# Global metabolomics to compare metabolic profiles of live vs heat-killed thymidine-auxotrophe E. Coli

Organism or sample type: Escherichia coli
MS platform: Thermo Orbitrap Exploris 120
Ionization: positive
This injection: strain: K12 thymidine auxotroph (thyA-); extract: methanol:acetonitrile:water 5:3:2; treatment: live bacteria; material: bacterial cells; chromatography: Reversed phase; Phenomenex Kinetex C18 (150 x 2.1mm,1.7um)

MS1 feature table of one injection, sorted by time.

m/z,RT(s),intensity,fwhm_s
810.749,223,7.3e4,2
436.859,223,7.3e4,1
446.888,223,6.8e4,2
783.575,223,5.7e4,2
234.894,223,5.5e4,1
896.797,223,4.9e4,3
744.554,223,4.0e4,2
128.118,223,4.3e5,1
413.885,223,2.7e5,1
249.915,223,2.7e5,1
317.903,223,2.4e5,1
277.910,223,2.4e5,1
335.869,223,2.2e5,1
192.124,223,1.6e5,2
397.325,223,1.5e5,2
481.872,223,1.4e5,1
388.342,223,1.4e5,2
230.248,223,1.2e5,1
434.324,223,1.2e5,2
403.856,223,1.1e5,1
549.860,223,9.9e4,1
471.844,223,9.2e4,1
304.300,223,8.5e4,2
539.831,223,7.2e4,1
79.029,223,4.7e4,7
119.082,223,3.4e4,3
89.507,224,9.3e5,1
90.507,224,6.3e5,1
306.895,224,5.8e5,1
763.606,224,5.5e5,2
100.510,224,3.8e5,1
409.271,224,3.4e5,2
345.898,224,2.8e5,1
374.882,224,2.5e5,1
222.954,224,1.8e5,1
148.112,224,1.8e5,8
308.890,224,1.7e5,1
432.841,224,1.3e5,1
103.087,224,9.2e4,2
304.894,224,9.3e5,1
244.181,224,8.5e5,1
216.150,224,5.8e5,1
242.165,224,4.7e5,1
270.197,224,4.0e5,1
221.201,224,3.7e5,1
238.907,224,3.6e5,1
247.217,224,2.0e5,1
452.825,224,1.7e5,1
240.903,224,1.4e5,1
233.201,224,1.3e5,1
149.120,224,1.0e5,1
547.492,224,6.1e4,1
355.876,224,4.8e5,1
357.877,224,4.6e5,1
209.946,224,3.5e5,2
384.838,224,2.8e5,1
133.032,224,2.8e5,1
316.850,224,1.7e5,1
315.929,224,1.3e5,1
156.990,224,1.1e6,1
95.044,224,7.2e5,2
94.546,224,5.5e5,2
169.046,224,3.5e5,2
314.850,224,3.2e5,1
131.033,224,3.1e5,5
187.981,224,3.0e5,1
460.782,224,1.6e5,3
291.885,225,7.7e5,2
296.966,225,5.5e5,2
255.939,225,5.0e5,2
94.547,225,4.6e5,2
114.558,225,4.6e5,3
254.148,225,3.3e5,2
546.489,225,2.7e5,4
512.823,225,2.6e5,2
101.010,225,2.5e5,3
83.536,225,2.5e5,1
174.957,225,2.3e5,5
411.821,225,2.2e5,2
134.530,225,1.3e5,1
73.532,225,9.5e5,4
142.991,225,9.0e5,3
185.983,225,8.8e5,2
100.011,225,7.7e5,2
91.009,225,7.7e5,1
407.825,225,6.5e5,2
143.981,225,6.5e5,2
123.040,225,5.8e5,2
97.969,225,5.4e5,1
390.284,225,5.0e5,2
78.999,225,4.7e5,1
91.006,225,3.9e5,3
190.978,225,3.7e5,2
152.047,225,3.3e5,2
291.890,225,3.0e5,2
164.993,225,2.9e5,3
104.031,225,2.7e5,3
83.038,225,2.6e5,3
221.994,225,2.6e5,6
334.911,225,2.4e5,2
289.927,225,2.4e5,4
145.980,225,2.2e5,2
128.019,225,1.7e5,1
100.014,225,1.0e6,3
101.509,225,1.0e6,2
332.911,225,9.4e5,2
133.530,225,8.9e5,4
286.892,225,7.6e5,2
108.518,225,7.2e5,2
161.970,225,7.0e5,3
185.997,225,6.8e5,2
312.943,225,5.8e5,3
153.993,225,5.8e5,2
228.008,225,5.6e5,3
163.491,225,5.2e5,3
143.997,225,5.2e5,3
112.967,225,5.0e5,2
505.749,225,4.5e5,3
354.136,225,4.4e5,2
125.972,225,4.3e5,2
354.932,225,4.0e5,4
121.023,225,3.8e5,5
227.944,225,3.5e5,4
309.895,225,3.4e5,2
219.033,225,2.3e5,1
83.039,225,2.3e5,1
290.887,225,2.2e5,2
361.819,225,2.1e5,2
142.984,225,2.0e5,2
79.018,225,1.4e5,3
120.026,225,1.1e6,2
307.900,225,1.1e6,2
167.986,225,9.1e5,3
113.519,225,8.0e5,3
494.812,225,7.9e5,2
133.033,225,7.7e5,2
140.962,225,7.5e5,2
327.918,225,7.5e5,2
181.014,225,7.2e5,3
119.014,225,7.1e5,1
177.981,225,6.4e5,3
145.954,225,6.2e5,3
92.504,225,6.0e5,2
139.041,225,6.0e5,5
154.486,225,5.9e5,2
224.989,225,5.8e5,5
303.904,225,5.6e5,3
119.029,225,5.0e5,2
91.028,225,5.0e5,2
120.536,225,4.7e5,3
102.509,225,4.6e5,2
120.526,225,4.0e5,4
417.847,225,3.8e5,2
133.031,225,3.8e5,3
331.914,225,3.5e5,1
155.974,225,3.2e5,11
208.015,225,3.0e5,2
347.946,225,2.6e5,5
89.003,225,2.6e5,3
180.022,225,2.2e5,2
133.975,225,2.0e5,3
158.986,226,1.0e6,6
119.528,226,9.8e5,4
183.982,226,7.5e5,4
112.517,226,6.5e5,4
157.974,226,6.4e5,4
155.987,226,5.3e5,9
101.012,226,5.1e5,2
211.011,226,4.7e5,3
405.824,226,4.5e5,3
123.049,226,3.7e5,2
70.013,226,3.5e5,3
189.489,226,3.5e5,4
153.998,226,3.3e5,5
464.722,226,3.2e5,4
130.035,226,2.7e5,2
160.970,226,2.7e5,2
206.017,226,2.7e5,5
132.032,226,2.6e5,2
92.006,226,2.3e5,2
82.022,226,2.2e5,3
70.991,226,1.9e5,2
117.960,226,8.3e5,7
246.862,226,7.7e5,5
131.022,226,6.7e5,1
203.022,226,6.0e5,5
187.984,226,5.2e5,4
161.995,226,4.1e5,2
96.961,226,4.1e5,2
170.961,226,3.5e5,8
120.037,226,2.8e5,3
100.932,226,2.5e5,4
137.000,226,2.5e5,4
300.920,226,2.3e5,3
495.720,226,2.0e5,3
167.982,226,2.0e5,4
283.263,226,1.9e5,2
178.991,226,9.7e5,6
108.023,226,7.3e5,5
433.819,226,5.0e5,2
